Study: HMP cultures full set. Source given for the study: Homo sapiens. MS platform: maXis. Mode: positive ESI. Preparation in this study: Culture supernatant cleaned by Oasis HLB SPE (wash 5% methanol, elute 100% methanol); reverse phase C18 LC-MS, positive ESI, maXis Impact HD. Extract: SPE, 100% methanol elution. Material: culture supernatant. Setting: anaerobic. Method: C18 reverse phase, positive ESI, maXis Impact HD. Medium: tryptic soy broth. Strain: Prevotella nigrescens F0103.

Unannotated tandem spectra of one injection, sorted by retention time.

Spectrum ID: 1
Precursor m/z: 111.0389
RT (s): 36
m/z I(rel)
87.0034 0.668
88.0216 0.419
96.0091 1.000
97.0160 0.073
97.0264 0.133
99.0161 0.126
100.0329 0.083
104.9919 0.126
105.0131 0.103
106.0325 0.133
109.0191 0.080
$$$$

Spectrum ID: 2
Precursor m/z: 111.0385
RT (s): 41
m/z I(rel)
82.0217 0.113
82.0617 0.105
87.0036 1.000
87.9877 0.094
88.0073 0.105
88.0242 0.534
88.1199 0.041
96.0092 1.000
97.0111 0.128
97.0283 0.218
100.0303 0.132
105.0163 0.192
108.0177 0.244
$$$$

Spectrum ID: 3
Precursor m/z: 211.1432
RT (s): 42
m/z I(rel)
85.0422 0.077
86.0896 0.087
87.0994 0.087
98.0504 0.090
110.0717 0.070
126.0755 0.061
141.1011 0.125
154.0668 0.151
155.0640 0.080
156.9577 0.051
164.0068 0.103
169.0977 0.064
169.9285 0.080
172.1404 0.048
183.1524 0.096
185.0264 0.051
186.9887 0.087
192.9461 0.083
211.1456 1.000
$$$$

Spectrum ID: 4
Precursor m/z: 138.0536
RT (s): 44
m/z I(rel)
94.0651 0.170
109.0704 0.071
116.9691 0.071
120.0433 0.062
121.0227 0.080
121.0738 0.086
122.0756 0.143
138.0528 1.000
$$$$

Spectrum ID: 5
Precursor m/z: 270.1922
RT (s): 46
m/z I(rel)
87.0960 0.072
105.0749 0.103
113.0313 0.060
113.1084 0.057
115.0748 0.063
138.9385 0.063
141.0936 0.072
150.0535 0.086
154.0156 0.080
183.1447 0.299
211.1440 0.394
213.9745 0.086
228.9286 0.066
229.1141 0.095
229.9452 0.037
245.0703 0.063
270.1960 1.000
$$$$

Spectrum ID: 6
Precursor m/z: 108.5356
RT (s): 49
m/z I(rel)
86.0065 0.158
87.0059 1.000
90.9518 0.082
96.0067 0.869
98.0179 0.186
105.0118 0.273
$$$$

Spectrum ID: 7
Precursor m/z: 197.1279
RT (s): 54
m/z I(rel)
84.0738 0.069
93.0680 0.102
101.1056 0.083
106.9909 0.050
112.0907 0.055
120.0814 0.180
122.0301 0.108
141.1404 0.058
142.9909 0.066
143.0404 0.064
153.1384 0.097
154.0726 0.088
169.1341 0.055
174.9823 0.066
197.1301 1.000
$$$$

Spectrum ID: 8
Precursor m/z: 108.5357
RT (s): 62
m/z I(rel)
76.9995 0.072
86.0064 0.081
87.0036 0.692
88.0236 0.179
90.9456 0.054
96.0090 1.000
99.0149 0.096
105.0141 0.102
$$$$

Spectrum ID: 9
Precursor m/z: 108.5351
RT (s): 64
m/z I(rel)
76.9995 0.101
77.9972 0.054
79.0176 0.095
81.0320 0.084
82.0488 0.081
86.0065 0.139
87.0029 0.395
96.0092 1.000
$$$$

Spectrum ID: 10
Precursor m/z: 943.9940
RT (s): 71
m/z I(rel)
83.0214 0.095
284.0984 0.088
330.8313 0.073
354.9295 0.126
414.2714 0.088
440.8783 0.069
451.8279 0.073
470.7385 0.088
515.3568 0.084
520.9246 0.073
573.8548 0.069
577.6794 0.069
607.9763 0.076
646.7451 0.069
725.3088 0.088
757.5384 0.073
766.1537 0.107
813.1486 0.080
863.8552 0.076
898.9001 0.103
918.8459 0.107
943.9934 1.000
$$$$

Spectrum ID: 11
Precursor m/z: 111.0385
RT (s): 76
m/z I(rel)
79.0176 0.102
82.9983 0.127
87.0026 0.947
88.0211 0.296
95.9778 0.060
96.0100 1.000
96.0293 0.148
97.0283 0.581
99.0123 0.334
105.0150 0.236
$$$$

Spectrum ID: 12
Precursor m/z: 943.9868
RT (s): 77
m/z I(rel)
203.0752 0.091
257.0903 0.139
321.0577 0.113
379.8951 0.100
469.4698 0.130
550.8099 0.082
557.1718 0.087
603.6094 0.100
639.6534 0.100
651.7452 0.134
659.4881 0.113
668.9098 0.100
687.7971 0.087
694.8842 0.091
794.1432 0.091
801.9340 0.087
804.8219 0.087
852.6451 0.082
858.5562 0.125
861.2045 0.100
893.5086 0.095
943.9890 1.000
$$$$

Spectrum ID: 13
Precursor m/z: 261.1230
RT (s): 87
m/z I(rel)
90.8979 0.026
98.0638 0.033
107.0469 0.152
108.0531 0.034
113.0725 0.133
118.0778 0.046
119.0488 0.106
136.0758 0.390
137.0770 0.063
147.0411 0.049
153.0656 0.056
154.0730 0.082
155.0807 0.219
165.0569 0.032
170.1012 0.039
206.1372 0.037
215.1166 0.027
218.0498 0.040
219.0867 0.024
226.9309 0.021
233.1244 0.085
261.1250 1.000
$$$$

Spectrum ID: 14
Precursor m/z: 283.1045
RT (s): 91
m/z I(rel)
86.0983 0.128
123.0806 0.109
136.0605 0.072
145.0232 0.094
149.1182 0.068
177.1608 0.079
183.9983 0.106
283.1012 1.000
$$$$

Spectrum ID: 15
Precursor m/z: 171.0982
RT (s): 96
m/z I(rel)
84.9568 0.157
86.0615 0.074
98.0609 0.064
100.9403 0.127
112.9782 0.110
128.9527 0.067
130.9701 0.100
131.9313 0.084
147.9449 0.043
148.0220 0.104
150.0146 0.080
151.9348 0.050
165.9969 0.094
171.0987 1.000
$$$$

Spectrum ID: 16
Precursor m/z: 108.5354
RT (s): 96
m/z I(rel)
86.0059 0.237
86.9705 0.143
87.0041 1.000
90.8999 0.098
90.9491 0.085
95.0323 0.094
96.0081 0.701
$$$$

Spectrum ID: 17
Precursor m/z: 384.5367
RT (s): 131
m/z I(rel)
84.0427 0.206
84.0791 0.105
86.0897 0.117
101.0683 0.173
110.0702 1.000
130.0480 0.114
155.0909 0.215
167.0794 0.112
183.1507 0.099
195.0894 0.096
196.0612 0.226
217.1214 0.292
237.9738 0.096
244.1660 0.226
259.1367 0.128
266.1205 0.388
280.1529 0.108
315.1484 0.325
315.6564 0.126
345.1665 0.161
363.1761 0.686
363.6809 0.144
$$$$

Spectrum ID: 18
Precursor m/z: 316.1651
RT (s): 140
m/z I(rel)
84.0427 0.415
101.0767 0.100
104.0514 0.141
120.0795 0.225
123.0758 0.100
129.1023 0.201
130.0447 0.127
130.0683 0.092
148.0827 0.100
180.1122 0.163
183.1234 0.157
184.1258 0.092
185.0856 0.100
195.0914 0.106
200.1500 0.160
213.0855 0.119
217.1176 0.095
227.1072 0.119
229.1500 0.160
244.1331 0.149
245.1248 0.146
272.1347 1.000
$$$$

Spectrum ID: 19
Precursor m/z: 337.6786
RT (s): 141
m/z I(rel)
81.0430 0.037
84.0389 0.058
84.0819 0.054
86.0963 0.068
100.0765 0.039
101.0711 0.037
110.0712 0.078
115.1195 0.051
120.0817 0.035
130.0486 0.349
136.0749 0.239
137.0797 0.044
143.1170 0.791
144.1217 0.083
147.0762 0.303
171.1131 0.200
227.1027 0.110
233.1283 0.260
244.1284 1.000
245.1333 0.117
261.1317 0.101
268.1556 0.044
$$$$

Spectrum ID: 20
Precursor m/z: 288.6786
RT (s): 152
m/z I(rel)
86.0932 0.205
110.0705 1.000
111.0714 0.072
116.0681 0.587
117.0742 0.101
120.0794 0.068
125.0673 0.053
128.1049 0.071
130.0630 0.046
154.0669 0.049
159.1205 0.047
168.0260 0.051
170.0942 0.051
174.1145 0.053
178.1325 0.329
218.1577 0.042
223.1573 0.263
224.1575 0.046
246.1320 0.123
251.1494 0.379
252.1497 0.053
273.1548 0.055
$$$$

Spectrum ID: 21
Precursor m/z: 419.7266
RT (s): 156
m/z I(rel)
86.0957 0.046
120.0793 0.101
127.0871 0.097
133.0612 0.087
155.0800 0.295
183.1481 0.116
213.0854 0.156
217.1323 0.214
230.1130 1.000
231.1122 0.066
240.1708 0.036
245.1310 0.132
246.1268 0.039
252.1335 0.150
337.2230 0.317
338.2286 0.054
365.2177 0.375
366.2276 0.056
399.1997 0.088
400.2033 0.041
$$$$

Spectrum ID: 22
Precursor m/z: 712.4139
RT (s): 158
m/z I(rel)
112.0852 0.035
141.1001 0.067
152.0812 0.083
153.1012 0.117
155.0793 0.023
180.0754 0.025
181.0961 0.066
182.0989 0.020
183.1201 0.053
195.1211 0.061
217.1319 0.051
223.1174 0.120
229.1546 0.160
292.1794 0.033
300.1666 0.035
320.1706 0.073
397.2185 0.019
439.2474 0.081
456.2727 0.048
599.3300 0.062
600.3356 0.032
712.4139 1.000
$$$$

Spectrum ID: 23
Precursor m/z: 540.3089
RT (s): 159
m/z I(rel)
86.0962 0.335
120.0661 0.176
173.1245 0.366
183.1462 0.186
198.1211 0.141
200.1364 0.119
201.1224 0.236
215.1376 0.182
226.1173 0.350
280.1997 0.118
324.1765 0.131
327.1836 0.120
340.1582 0.392
375.7079 0.096
409.2431 0.103
425.2552 0.117
427.2532 1.000
428.2551 0.288
431.2404 0.237
431.7397 0.185
453.2404 0.143
454.2468 0.096
$$$$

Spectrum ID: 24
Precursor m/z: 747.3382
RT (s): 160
m/z I(rel)
84.0797 0.035
120.0795 0.017
129.1003 0.052
130.0833 0.030
147.1123 0.089
184.0597 0.019
186.0576 0.017
226.1527 0.022
232.0637 0.095
244.1653 0.197
245.1294 0.016
245.1639 0.024
260.0598 0.031
326.2020 0.015
351.1717 0.016
357.1126 0.032
428.2164 0.021
603.3182 0.028
649.3307 0.016
744.4225 0.015
745.4078 0.025
747.3364 1.000
$$$$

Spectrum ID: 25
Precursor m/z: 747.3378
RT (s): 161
m/z I(rel)
120.0791 0.036
136.0714 0.029
147.1106 0.076
183.1501 0.057
217.1329 0.039
226.1155 0.028
226.1540 0.034
229.1570 0.030
232.0660 0.084
244.1309 0.044
244.1628 0.163
245.1640 0.036
260.0584 0.052
336.1785 0.028
357.1126 0.030
367.2217 0.027
428.2110 0.071
603.3290 0.043
604.3284 0.040
649.3385 0.040
745.3795 0.049
747.3382 1.000
$$$$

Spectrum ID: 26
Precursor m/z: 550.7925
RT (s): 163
m/z I(rel)
116.0695 0.059
120.0786 0.044
127.0820 0.033
133.0602 0.064
136.0750 0.224
155.0811 0.207
183.1491 0.067
213.0869 0.111
217.1335 0.125
230.1129 1.000
231.1145 0.122
235.1446 0.135
236.1462 0.034
240.1680 0.045
245.1281 0.096
263.1373 0.072
337.2217 0.131
338.2285 0.031
365.2194 0.212
$$$$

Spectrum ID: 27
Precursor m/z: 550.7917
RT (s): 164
m/z I(rel)
116.0691 0.126
120.0798 0.095
133.0594 0.091
136.0745 0.363
155.0804 0.198
156.0761 0.086
183.1489 0.264
213.0874 0.101
217.1335 0.181
230.1130 1.000
231.1165 0.138
233.1258 0.074
235.1449 0.179
236.1452 0.065
240.1690 0.126
245.1306 0.109
252.1342 0.070
263.1415 0.126
337.2215 0.116
338.2141 0.067
360.1947 0.085
365.2188 0.248
$$$$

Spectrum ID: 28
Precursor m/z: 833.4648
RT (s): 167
m/z I(rel)
120.0794 0.218
167.1168 0.082
198.1153 0.077
216.1214 0.387
217.1262 0.305
244.1227 0.078
245.1288 0.213
279.1653 0.155
360.1928 0.120
376.2184 0.160
402.0181 0.080
430.2448 0.080
473.2759 1.000
474.2794 0.418
486.2602 0.084
527.2786 0.120
749.4152 0.122
750.4217 0.078
779.4291 0.291
780.4419 0.103
781.4591 0.105
815.4670 0.166
$$$$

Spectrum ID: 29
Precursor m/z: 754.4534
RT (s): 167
m/z I(rel)
138.1274 0.059
169.1334 0.279
170.1368 0.117
171.1462 0.060
195.1495 0.130
197.1278 0.166
198.1303 0.220
225.1844 0.054
229.1573 0.155
245.1249 0.062
263.0841 0.054
263.1408 0.309
264.1527 0.063
296.1973 0.150
360.1909 1.000
361.1952 0.223
367.2721 0.076
395.2584 0.078
459.2615 0.068
492.3175 0.108
709.3505 0.075
754.4575 0.983
$$$$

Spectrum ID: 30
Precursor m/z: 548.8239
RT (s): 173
m/z I(rel)
86.0959 0.136
120.0787 0.168
132.0994 0.102
140.0675 0.208
169.1334 0.434
185.0893 0.118
197.1265 0.324
198.1301 0.095
202.1195 0.145
212.1019 0.146
217.1323 0.098
230.1136 0.159
245.1286 0.133
296.1942 0.131
361.2151 0.338
376.2219 0.160
395.2592 0.145
409.2079 0.106
473.2746 1.000
474.2814 0.237
507.2920 0.116
525.3053 0.137
$$$$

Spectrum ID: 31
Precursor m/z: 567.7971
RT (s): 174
m/z I(rel)
86.0946 0.128
141.0376 0.120
147.0608 0.116
149.0736 0.120
167.0522 0.120
200.0568 0.143
202.0415 0.128
230.0621 0.143
237.0932 0.116
380.1606 0.147
393.6522 0.120
433.0846 0.194
474.8385 0.132
502.2645 0.143
511.2538 0.298
514.2658 0.136
536.7714 0.140
558.7947 0.182
559.2726 0.256
559.7760 0.333
560.2909 0.271
567.7988 1.000
$$$$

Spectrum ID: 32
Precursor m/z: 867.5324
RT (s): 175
m/z I(rel)
120.0790 0.152
167.1183 0.062
169.1324 0.236
197.1286 0.331
217.1332 0.132
218.1404 0.063
244.1287 0.067
245.1297 0.099
279.1659 0.069
296.1963 0.101
329.2343 0.045
342.1863 0.047
360.2024 0.062
376.2253 0.141
395.2600 0.068
473.2753 0.396
474.2736 0.139
475.2560 0.046
492.3138 0.092
573.3397 0.062
865.4632 0.046
867.5353 1.000
$$$$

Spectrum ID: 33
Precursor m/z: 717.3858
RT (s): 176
m/z I(rel)
169.1303 0.308
197.1294 0.121
217.1319 0.096
229.1552 0.164
245.1142 1.000
246.1174 0.268
310.1363 0.381
355.1611 0.110
358.2032 0.129
409.2053 0.287
410.2057 0.134
427.2686 0.107
455.2672 0.145
508.2743 0.308
509.2831 0.158
583.3300 0.504
583.3966 0.107
584.3349 0.123
606.1255 0.096
607.3400 0.550
653.0984 0.129
714.3954 0.134
$$$$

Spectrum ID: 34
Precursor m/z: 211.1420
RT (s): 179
m/z I(rel)
80.9477 0.060
86.0963 0.237
98.0630 0.067
114.0936 0.094
122.9480 0.053
131.9304 0.157
138.0467 0.077
142.0594 0.077
154.0746 0.064
154.9221 0.060
155.1567 0.050
156.1582 0.090
167.9496 0.110
168.0219 0.104
168.9309 0.050
172.9721 0.074
187.0761 0.070
190.9559 0.040
204.9832 0.074
211.1456 1.000
$$$$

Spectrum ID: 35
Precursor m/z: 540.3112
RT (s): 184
m/z I(rel)
116.0703 0.313
120.0799 0.418
132.1033 0.572
169.1335 0.507
197.1261 0.373
247.1643 0.209
292.1226 0.279
295.1911 0.587
296.1976 0.463
310.1367 0.498
342.1885 0.219
352.7049 0.607
381.2134 0.293
395.2593 0.438
409.2100 1.000
473.2786 0.856
474.2909 0.303
492.3133 0.413
498.4943 0.518
507.5037 0.308
507.9938 0.179
508.2726 0.622
$$$$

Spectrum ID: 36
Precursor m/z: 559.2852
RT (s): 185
m/z I(rel)
86.0929 0.031
120.0819 0.039
140.0732 0.029
229.1606 0.020
261.0992 0.025
263.1372 0.021
273.1185 0.025
287.1374 0.028
349.6665 0.020
359.7061 0.021
386.1482 0.025
396.6927 0.027
404.1854 0.024
423.2279 0.020
434.1766 0.026
464.7262 0.028
474.1960 0.025
502.7427 0.197
503.2360 0.045
530.2863 0.030
530.8017 0.021
559.2837 1.000
$$$$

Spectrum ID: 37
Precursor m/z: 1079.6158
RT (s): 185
m/z I(rel)
120.0815 0.039
169.1323 0.102
217.1317 0.104
245.1256 0.045
279.1701 0.064
310.1372 0.069
376.2225 0.063
381.2124 0.091
409.2092 0.115
473.2762 1.000
474.2780 0.279
475.2789 0.045
508.2760 0.043
572.3398 0.040
607.3483 0.103
608.3392 0.041
$$$$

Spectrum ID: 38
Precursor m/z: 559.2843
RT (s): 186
m/z I(rel)
120.0733 0.170
130.0661 0.152
163.0096 0.148
191.0918 0.188
255.0988 0.184
298.8484 0.157
325.6787 0.161
347.6696 0.197
370.1458 0.148
372.1488 0.152
386.0552 0.148
398.6878 0.157
452.7024 0.157
474.1929 0.224
478.2125 0.157
493.7267 0.179
502.7380 0.471
520.7742 0.184
525.2715 0.161
536.7355 0.166
550.2490 0.152
559.2852 1.000
$$$$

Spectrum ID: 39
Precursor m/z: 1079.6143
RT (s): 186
m/z I(rel)
120.0799 0.075
140.0701 0.042
167.1175 0.078
169.1363 0.045
217.1316 0.088
245.1321 0.074
268.2021 0.041
269.2032 0.042
292.1284 0.048
314.8662 0.046
376.2186 0.067
381.2058 0.068
409.2110 0.165
410.2099 0.038
473.2745 1.000
474.2751 0.287
474.3283 0.039
475.2818 0.055
508.2829 0.094
572.3492 0.070
607.3397 0.116
833.6595 0.043
$$$$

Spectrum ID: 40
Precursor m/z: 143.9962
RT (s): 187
m/z I(rel)
79.0145 0.285
84.9607 0.142
88.0223 1.000
91.0286 0.126
97.0271 0.569
100.0303 0.115
102.0312 0.111
111.0369 0.146
120.0435 0.134
121.9669 0.079
122.0168 0.186
133.9644 0.099
$$$$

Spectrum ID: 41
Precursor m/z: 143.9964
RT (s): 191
m/z I(rel)
79.0189 0.176
84.9591 0.085
88.0231 1.000
90.0199 0.037
91.0281 0.081
93.0993 0.040
97.0279 0.455
100.0340 0.090
102.0341 0.039
102.9692 0.032
105.1018 0.045
109.0388 0.039
111.0382 0.136
122.0165 0.054
$$$$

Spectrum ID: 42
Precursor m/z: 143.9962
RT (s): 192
m/z I(rel)
79.0175 0.396
84.9587 0.157
88.0226 1.000
89.0216 0.042
90.0187 0.056
91.0257 0.046
97.0277 0.513
97.9900 0.050
100.0128 0.080
100.0326 0.171
101.9492 0.044
102.0327 0.131
102.9676 0.089
103.0512 0.048
104.0061 0.153
109.0423 0.089
111.0378 0.133
112.0431 0.080
120.0241 0.044
120.0451 0.072
122.0187 0.127
125.9824 0.034
$$$$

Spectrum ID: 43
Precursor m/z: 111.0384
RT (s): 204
m/z I(rel)
79.0162 0.064
87.0030 0.890
88.0048 0.062
88.0224 0.351
96.0089 1.000
97.0262 0.229
99.0123 0.172
105.0135 0.110
108.9608 0.060
$$$$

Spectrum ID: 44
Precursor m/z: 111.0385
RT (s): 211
m/z I(rel)
79.0150 0.033
82.9942 0.061
87.0040 1.000
88.0259 0.343
92.8979 0.048
96.0090 0.585
97.0264 0.582
99.0123 0.042
101.0018 0.085
105.0139 0.097
111.0406 0.091
$$$$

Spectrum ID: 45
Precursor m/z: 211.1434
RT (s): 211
m/z I(rel)
90.9017 0.052
129.9394 0.038
138.1230 0.072
143.9881 0.079
149.9413 0.059
155.9766 0.090
158.0949 0.090
165.0336 0.131
211.1403 1.000
$$$$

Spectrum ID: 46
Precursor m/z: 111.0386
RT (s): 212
m/z I(rel)
77.9999 0.124
79.0208 0.185
87.0035 1.000
88.0223 0.503
91.0272 0.135
96.0080 0.691
97.0266 0.559
99.0115 0.046
108.0131 0.055
$$$$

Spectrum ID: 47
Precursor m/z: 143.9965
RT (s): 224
m/z I(rel)
79.0182 0.188
84.9609 0.048
88.0230 1.000
91.0260 0.082
97.0279 0.342
98.0327 0.048
100.0289 0.126
102.0319 0.112
109.0385 0.063
111.0386 0.138
$$$$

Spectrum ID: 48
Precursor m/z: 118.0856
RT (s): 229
m/z I(rel)
99.9955 0.076
118.0869 1.000
$$$$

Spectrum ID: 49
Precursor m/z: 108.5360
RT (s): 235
m/z I(rel)
87.0055 1.000
90.8999 0.063
96.0082 0.383
100.0706 0.103
$$$$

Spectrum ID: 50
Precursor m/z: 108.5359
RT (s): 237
m/z I(rel)
78.0030 0.087
86.0051 0.098
87.0036 1.000
91.0534 0.087
96.0098 0.666
100.1082 0.055
104.0144 0.055
105.0146 0.087
$$$$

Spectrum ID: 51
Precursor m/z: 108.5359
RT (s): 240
m/z I(rel)
86.9605 0.130
87.0033 1.000
94.0098 0.192
96.0095 0.622
99.0141 0.215
105.0213 0.130
107.0221 0.158
$$$$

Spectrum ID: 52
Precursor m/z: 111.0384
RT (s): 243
m/z I(rel)
79.0179 0.623
87.0037 0.705
88.0225 1.000
90.9510 0.089
96.0099 0.875
97.0049 0.132
97.0284 0.748
98.0080 0.082
99.0105 0.228
100.0334 0.217
102.0335 0.043
105.0121 0.391
107.0154 0.085
$$$$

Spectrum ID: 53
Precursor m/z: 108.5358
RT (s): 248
m/z I(rel)
82.9956 0.265
86.0037 0.347
87.0037 1.000
95.1046 0.190
96.0083 0.292
104.0326 0.265
$$$$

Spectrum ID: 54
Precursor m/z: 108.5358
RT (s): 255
m/z I(rel)
77.9989 0.600
87.0047 1.000
96.0081 0.821
$$$$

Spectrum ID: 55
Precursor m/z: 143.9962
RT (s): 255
m/z I(rel)
79.0179 0.621
81.0163 0.324
84.8992 0.222
84.9609 0.676
88.0225 1.000
97.0286 0.889
100.0324 0.426
102.0289 0.287
102.9686 0.398
111.1473 0.139
122.0160 0.454
$$$$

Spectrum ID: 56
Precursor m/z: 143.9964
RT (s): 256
m/z I(rel)
79.0170 0.780
84.9592 0.805
88.0221 0.909
90.0123 0.159
97.0299 1.000
98.0300 0.195
100.0306 0.360
102.0138 0.293
102.0302 0.250
109.0051 0.159
109.0275 0.159
111.0378 0.122
119.0145 0.134
120.0460 0.122
120.9809 0.116
125.9851 0.146
134.0144 0.146
$$$$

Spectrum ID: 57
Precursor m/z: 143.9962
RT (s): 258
m/z I(rel)
79.0192 0.344
84.9587 0.249
85.0234 0.054
85.0443 0.093
87.9893 0.041
88.0223 1.000
91.0227 0.067
95.0743 0.073
97.0278 0.772
100.0314 0.407
101.0313 0.041
102.0353 0.326
102.9717 0.114
109.0346 0.135
111.0390 0.394
115.9657 0.073
120.0234 0.062
121.9650 0.073
125.9861 0.060
126.0571 0.088
137.9749 0.086
138.9877 0.062
$$$$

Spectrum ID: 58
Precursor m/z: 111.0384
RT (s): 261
m/z I(rel)
77.9979 0.278
79.0159 0.130
83.0573 0.091
87.0029 0.548
88.0235 0.756
90.9216 0.152
96.0084 1.000
97.0286 0.344
99.0131 0.356
99.0532 0.083
105.0109 0.148
108.0094 0.087
$$$$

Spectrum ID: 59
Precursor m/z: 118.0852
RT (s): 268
m/z I(rel)
74.9770 0.077
106.0178 0.107
118.0835 1.000
$$$$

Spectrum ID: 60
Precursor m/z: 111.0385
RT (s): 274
m/z I(rel)
77.9971 0.087
79.0166 0.076
87.0033 1.000
88.0229 0.445
88.1039 0.074
96.0092 0.486
97.0276 0.402
99.0052 0.115
$$$$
